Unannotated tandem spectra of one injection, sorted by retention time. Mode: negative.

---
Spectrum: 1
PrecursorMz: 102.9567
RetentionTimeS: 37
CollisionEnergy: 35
mz: [53.581,54.721,55.333,59.013,59.635,71.406,86.807,91.993,97.977]
RelativeIntensity: [589,654,604,999,601,628,759,595,680]

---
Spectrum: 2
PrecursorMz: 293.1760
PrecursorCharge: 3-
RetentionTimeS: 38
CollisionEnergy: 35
mz: [51.149,52.266,57.062,58.592,62.190,63.146,68.956,78.391,82.567,110.899,111.830,111.983,132.520,173.554,179.029,188.339,202.919,220.146,221.154,223.513,236.105,255.565,281.702,297.878,335.596,409.948]
RelativeIntensity: [79,75,78,93,75,78,75,96,86,284,83,79,80,219,80,87,78,384,999,98,729,86,81,94,79,93]

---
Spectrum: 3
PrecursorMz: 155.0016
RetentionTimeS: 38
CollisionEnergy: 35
mz: [59.013]
RelativeIntensity: [999]

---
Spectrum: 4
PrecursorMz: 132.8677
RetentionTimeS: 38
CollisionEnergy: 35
mz: [53.609,59.014,59.015,73.403,84.213,88.791,95.667,102.749,115.266,132.867]
RelativeIntensity: [180,999,202,201,222,196,185,217,211,384]

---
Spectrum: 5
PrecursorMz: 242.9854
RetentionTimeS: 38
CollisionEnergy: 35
mz: [59.014,92.928]
RelativeIntensity: [999,22]

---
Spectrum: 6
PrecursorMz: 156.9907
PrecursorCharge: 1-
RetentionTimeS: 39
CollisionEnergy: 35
mz: [59.014]
RelativeIntensity: [999]

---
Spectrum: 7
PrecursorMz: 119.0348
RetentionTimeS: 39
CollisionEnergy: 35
mz: [59.014]
RelativeIntensity: [999]

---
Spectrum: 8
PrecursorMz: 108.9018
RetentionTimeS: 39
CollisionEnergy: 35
mz: [59.366,62.871,84.680,85.401,87.222]
RelativeIntensity: [925,901,999,792,848]

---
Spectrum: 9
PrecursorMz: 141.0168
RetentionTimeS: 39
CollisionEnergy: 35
mz: [59.014]
RelativeIntensity: [999]

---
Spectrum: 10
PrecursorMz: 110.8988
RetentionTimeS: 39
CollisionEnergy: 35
mz: [50.847,58.411,70.316,79.342,79.403,86.982]
RelativeIntensity: [905,968,999,943,832,918]

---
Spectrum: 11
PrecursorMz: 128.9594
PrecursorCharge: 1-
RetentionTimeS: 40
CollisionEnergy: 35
mz: [50.135,51.106,54.450,57.715,60.524,65.269,65.373,67.805,69.258,78.463,106.982,109.252]
RelativeIntensity: [872,999,759,826,904,809,829,749,941,785,806,947]

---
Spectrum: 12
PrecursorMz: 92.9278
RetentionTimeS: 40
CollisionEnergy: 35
mz: [50.162,65.014,69.323,73.211,77.141,82.452]
RelativeIntensity: [405,999,419,422,440,436]

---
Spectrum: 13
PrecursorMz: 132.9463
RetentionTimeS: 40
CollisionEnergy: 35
mz: [54.924,59.013,116.078,120.053,122.850]
RelativeIntensity: [232,999,231,229,216]

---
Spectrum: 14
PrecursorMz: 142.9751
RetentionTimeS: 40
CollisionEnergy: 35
mz: [59.014]
RelativeIntensity: [999]

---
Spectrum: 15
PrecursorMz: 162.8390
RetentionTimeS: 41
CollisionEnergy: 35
mz: [61.988,105.966,109.076,116.009,161.045,162.839]
RelativeIntensity: [506,190,184,180,174,999]

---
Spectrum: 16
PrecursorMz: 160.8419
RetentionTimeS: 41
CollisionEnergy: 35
mz: [59.013,61.988,71.098,77.959,101.011,135.150,137.840,154.869,160.842]
RelativeIntensity: [149,241,142,142,153,178,184,158,999]

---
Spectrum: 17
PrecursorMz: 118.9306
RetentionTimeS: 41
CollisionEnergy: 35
mz: [59.014]
RelativeIntensity: [999]

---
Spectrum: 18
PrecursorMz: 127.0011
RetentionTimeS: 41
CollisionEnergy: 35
mz: [51.112,59.014,73.830,85.119,92.005,116.593]
RelativeIntensity: [117,999,93,99,113,103]

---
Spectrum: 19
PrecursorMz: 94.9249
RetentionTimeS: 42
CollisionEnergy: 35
mz: [62.347,63.691,64.963,65.867,75.697,76.969,78.638]
RelativeIntensity: [999,881,879,967,914,928,978]

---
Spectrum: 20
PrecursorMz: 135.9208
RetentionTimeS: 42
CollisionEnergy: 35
mz: [59.013,61.988,74.923,75.918]
RelativeIntensity: [278,999,188,199]

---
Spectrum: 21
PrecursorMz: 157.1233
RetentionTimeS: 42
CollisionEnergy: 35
mz: [59.014]
RelativeIntensity: [999]

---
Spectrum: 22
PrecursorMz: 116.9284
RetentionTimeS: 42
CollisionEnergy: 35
mz: [58.497,59.013,66.393,85.843,87.775,99.925,102.308,116.928]
RelativeIntensity: [138,426,156,142,123,999,132,778]

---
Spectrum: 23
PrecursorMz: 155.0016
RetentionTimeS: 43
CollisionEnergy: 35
mz: [59.014]
RelativeIntensity: [999]

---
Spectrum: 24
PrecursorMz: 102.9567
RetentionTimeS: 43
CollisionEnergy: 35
mz: [54.667,56.830,64.152,76.139,89.760,95.708]
RelativeIntensity: [859,927,999,817,827,874]

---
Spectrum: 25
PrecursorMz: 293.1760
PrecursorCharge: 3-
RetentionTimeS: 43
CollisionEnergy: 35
mz: [53.073,81.546,87.952,93.298,94.443,102.437,105.486,108.902,110.899,113.766,125.595,173.555,209.998,220.147,221.154,236.105,241.212,293.176,479.483,707.430]
RelativeIntensity: [76,101,85,93,90,82,85,120,211,106,92,267,91,479,999,789,94,159,119,98]

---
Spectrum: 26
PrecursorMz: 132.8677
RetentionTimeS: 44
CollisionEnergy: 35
mz: [52.216,57.912,59.013,80.336,111.648,120.422,128.489,132.867]
RelativeIntensity: [282,283,999,279,262,316,261,830]

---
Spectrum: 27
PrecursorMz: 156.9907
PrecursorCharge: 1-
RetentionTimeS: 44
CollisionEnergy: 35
mz: [59.014]
RelativeIntensity: [999]

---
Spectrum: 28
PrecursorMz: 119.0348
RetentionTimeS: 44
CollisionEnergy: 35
mz: [59.014]
RelativeIntensity: [999]

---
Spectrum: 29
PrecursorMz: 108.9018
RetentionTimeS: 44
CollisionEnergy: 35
mz: [59.777,71.428,78.655,80.976,81.252,85.457]
RelativeIntensity: [783,743,739,999,848,785]

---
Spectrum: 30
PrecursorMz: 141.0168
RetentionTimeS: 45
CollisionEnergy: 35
mz: [59.014]
RelativeIntensity: [999]

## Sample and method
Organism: Vibrio cholerae
Acquired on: Thermo Fusion Orbitrap
Strain: N16961 background
Method: hilic neg
Genotype: wild type
Material: bacterial cells
Sample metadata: sample source: Bacterial origin
Dataset: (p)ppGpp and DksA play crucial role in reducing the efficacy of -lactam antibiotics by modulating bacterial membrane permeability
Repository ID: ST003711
